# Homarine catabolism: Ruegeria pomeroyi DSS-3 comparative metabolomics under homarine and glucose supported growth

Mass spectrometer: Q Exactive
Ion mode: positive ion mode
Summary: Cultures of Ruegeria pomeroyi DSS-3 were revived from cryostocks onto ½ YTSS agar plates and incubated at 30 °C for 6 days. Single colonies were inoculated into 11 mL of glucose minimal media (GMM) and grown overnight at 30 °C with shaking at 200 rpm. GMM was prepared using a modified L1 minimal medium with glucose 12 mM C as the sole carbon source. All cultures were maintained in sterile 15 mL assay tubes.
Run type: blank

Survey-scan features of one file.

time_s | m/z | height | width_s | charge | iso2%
190 | 193.008 | 2.0e4 | 43 | - | -
191 | 137.082 | 7.2e4 | 5 | - | -
191 | 175.097 | 2.7e4 | 9 | - | -
191 | 305.107 | 2.0e4 | 16 | - | -
191 | 391.961 | 1.9e4 | 37 | - | -
192 | 257.063 | 2.0e4 | 29 | - | -
194 | 322.910 | 1.7e4 | 6 | - | -
196 | 279.890 | 2.3e4 | 43 | - | -
198 | 189.961 | 4.3e4 | 43 | - | -
198 | 240.107 | 2.2e4 | 35 | - | -
200 | 147.931 | 1.2e5 | 41 | - | -
201 | 121.040 | 3.9e4 | 41 | - | -
201 | 220.170 | 1.8e4 | 73 | - | -
202 | 149.931 | 1.1e5 | 36 | - | -
202 | 139.050 | 4.4e4 | 7 | - | -
202 | 106.905 | 3.2e4 | 34 | - | -
204 | 170.078 | 5.4e4 | 15 | - | -
204 | 191.961 | 3.3e4 | 38 | - | -
204 | 108.905 | 2.6e4 | 33 | - | -
204 | 133.064 | 2.3e4 | 23 | - | -
205 | 127.074 | 4.9e4 | 5 | - | -
205 | 277.890 | 1.7e4 | 52 | - | -
207 | 367.332 | 1.7e4 | 93 | - | -
207 | 205.984 | 1.7e4 | 19 | - | -
209 | 103.087 | 1.7e5 | 4 | - | -
209 | 87.092 | 5.2e4 | 4 | - | -
209 | 318.300 | 1.7e4 | 49 | - | -
210 | 183.049 | 5.4e4 | 15 | - | -
211 | 100.113 | 1.4e5 | 106 | - | -
212 | 97.084 | 2.0e4 | 22 | - | -
213 | 128.107 | 9.7e4 | 54 | - | -
213 | 134.060 | 3.1e4 | 8 | - | -
213 | 168.066 | 2.8e4 | 23 | - | -
213 | 161.067 | 2.3e4 | 19 | - | -
213 | 482.405 | 1.8e4 | 35 | - | -
213 | 336.311 | 1.6e4 | 32 | - | -
214 | 278.203 | 1.9e4 | 97 | - | -
214 | 202.094 | 1.7e4 | 20 | - | -
215 | 170.100 | 3.8e4 | 24 | - | -
215 | 152.068 | 3.7e4 | 24 | - | -
